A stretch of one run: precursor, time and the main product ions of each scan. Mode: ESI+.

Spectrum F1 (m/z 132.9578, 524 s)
strong (>30%): 89.0101 101.0362
medium (5-30%): 87.0756 88.0566 115.1174
weak (<5%): 91.1188

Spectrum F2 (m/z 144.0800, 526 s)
strong (>30%): 127.1014 112.0866 126.1260 117.1212 99.1014
medium (5-30%): 84.0642 116.1330 102.1166 109.0974 115.1222 100.0847 118.0107 85.1193
weak (<5%): 125.1656 103.1241

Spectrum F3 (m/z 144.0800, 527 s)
strong (>30%): 127.0297 117.1551 112.1259 126.0997 98.0850
medium (5-30%): 99.0550 101.0726 103.0729 118.1585
weak (<5%): 57.0504 113.0943

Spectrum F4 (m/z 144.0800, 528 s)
strong (>30%): 127.0725 117.1391
medium (5-30%): 116.1203 126.1251
weak (<5%): 85.0352

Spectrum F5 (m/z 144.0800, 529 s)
strong (>30%): 127.1066
medium (5-30%): 126.0908 102.1103
weak (<5%): 100.0160

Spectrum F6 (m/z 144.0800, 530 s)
strong (>30%): 127.0832 117.1235 116.1485
medium (5-30%): 98.1355 99.1212 102.0799 102.9812 118.1340 85.0441

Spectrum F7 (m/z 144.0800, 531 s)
strong (>30%): 127.0723 117.1185
medium (5-30%): 99.1263 112.1224 84.0971 126.1602 116.1443 100.9507
weak (<5%): 128.1701

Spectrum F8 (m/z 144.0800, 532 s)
strong (>30%): 127.1660
medium (5-30%): 117.1304 112.1318 101.1161 102.0541 85.1137 126.1342
weak (<5%): 116.1044 83.0377

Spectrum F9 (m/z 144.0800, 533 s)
strong (>30%): 127.0409 99.0985
medium (5-30%): 117.1009 126.1402 116.1169 85.0871 101.1176
weak (<5%): 84.1177 95.0987 128.0993 88.1025

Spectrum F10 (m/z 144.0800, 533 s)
strong (>30%): 127.0462 112.1467
medium (5-30%): 99.1376
weak (<5%): 100.9946 126.1529

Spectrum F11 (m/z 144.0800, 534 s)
strong (>30%): 127.0582
medium (5-30%): 99.1217 128.1272
weak (<5%): 103.1146

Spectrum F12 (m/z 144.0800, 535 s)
strong (>30%): 99.1347 117.1313
medium (5-30%): 85.0448 101.1152 114.1048 118.0777 102.0251

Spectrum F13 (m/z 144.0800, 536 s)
strong (>30%): 127.0752
medium (5-30%): 126.1005 112.1478 109.1153

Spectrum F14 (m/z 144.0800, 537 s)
strong (>30%): 127.0672 112.0874
medium (5-30%): 99.0808 126.1255 84.1052 111.0593 115.9780
weak (<5%): 102.1201 107.8984

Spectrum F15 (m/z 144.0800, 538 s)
strong (>30%): 127.0447 112.0820
medium (5-30%): 98.0937 99.0995 117.1219 126.0891 102.0953 116.1072
weak (<5%): 101.0220 88.0404 85.0646

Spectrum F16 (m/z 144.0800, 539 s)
strong (>30%): 127.0840 99.1076
medium (5-30%): 126.1542 116.1067 117.1102 100.0809
weak (<5%): 111.1179 128.1149 129.1348

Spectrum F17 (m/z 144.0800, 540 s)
strong (>30%): 127.0169 112.0640
medium (5-30%): 98.1065 84.0314 126.0789 116.1487
weak (<5%): 101.1089 88.0499 102.1020

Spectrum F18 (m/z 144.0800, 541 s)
strong (>30%): 127.0304
medium (5-30%): 98.1125 84.0247 117.1531 101.1134
weak (<5%): 85.1020 102.0773 109.1213

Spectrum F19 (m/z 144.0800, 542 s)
strong (>30%): 127.0091 112.0511
medium (5-30%): 99.0600 126.0900 98.1266 84.0173 116.1382 102.1362
weak (<5%): 117.0781 88.1013 101.1086 109.1223 85.0326

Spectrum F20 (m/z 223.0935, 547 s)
strong (>30%): 205.0358 191.0444
medium (5-30%): 165.1604 177.1442 195.0698 204.1495 163.0977 178.0993 148.9985 179.1464 209.1043 207.0620 193.0576 167.1615 151.1628 181.1881 166.2012 187.0927
weak (<5%): 194.1475 206.1900 208.2391 190.2449

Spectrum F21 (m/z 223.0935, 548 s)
strong (>30%): 205.0536 190.9742
medium (5-30%): 165.1139 179.0880 177.1305 195.0835 163.1772 204.0704 178.0958 209.0237 149.0053 193.0629 166.1598 207.0938 181.1688
weak (<5%): 187.1299 167.1029 180.1159 151.0576 208.0929 176.2015 164.2154

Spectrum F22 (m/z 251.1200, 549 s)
strong (>30%): 223.0079
medium (5-30%): 218.9612 233.1698 204.9478 190.9905 207.0146
weak (<5%): 209.0409

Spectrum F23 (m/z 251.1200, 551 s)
strong (>30%): 223.0248
medium (5-30%): 219.0013 233.1654 205.0137 207.1326
weak (<5%): 209.0611 191.0749

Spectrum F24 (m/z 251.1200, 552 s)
strong (>30%): 223.0044
medium (5-30%): 218.9883 205.0752 233.2142 191.0179
weak (<5%): 207.0948 209.1149

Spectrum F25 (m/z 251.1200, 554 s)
strong (>30%): 223.0020
medium (5-30%): 218.9770 233.0709 204.9480 191.0617 207.0343
weak (<5%): 209.0505 237.0363

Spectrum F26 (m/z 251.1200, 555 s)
strong (>30%): 222.9915
medium (5-30%): 219.0057 233.1340 204.9591
weak (<5%): 206.9776 190.9285

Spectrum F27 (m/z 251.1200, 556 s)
strong (>30%): 223.0417
medium (5-30%): 219.0122 233.1140 205.0284 191.0185
weak (<5%): 207.0411 209.0705

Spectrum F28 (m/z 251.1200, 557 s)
strong (>30%): 223.0058
medium (5-30%): 218.9690 233.0418 204.9913 207.0444 191.0454
weak (<5%): 209.0885

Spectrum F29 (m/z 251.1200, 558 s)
strong (>30%): 222.9786
medium (5-30%): 218.9895 204.9782 233.0712 207.0217
weak (<5%): 190.9809 209.0679

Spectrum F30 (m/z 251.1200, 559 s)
strong (>30%): 223.0081
medium (5-30%): 218.9908 233.1080 204.9938 207.0396 209.1046
weak (<5%): 190.9600

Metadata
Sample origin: Homo sapiens
Acquired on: LTQ Orbitrap Velos (Thermo Scientific)
Material: maternal plasma
Title: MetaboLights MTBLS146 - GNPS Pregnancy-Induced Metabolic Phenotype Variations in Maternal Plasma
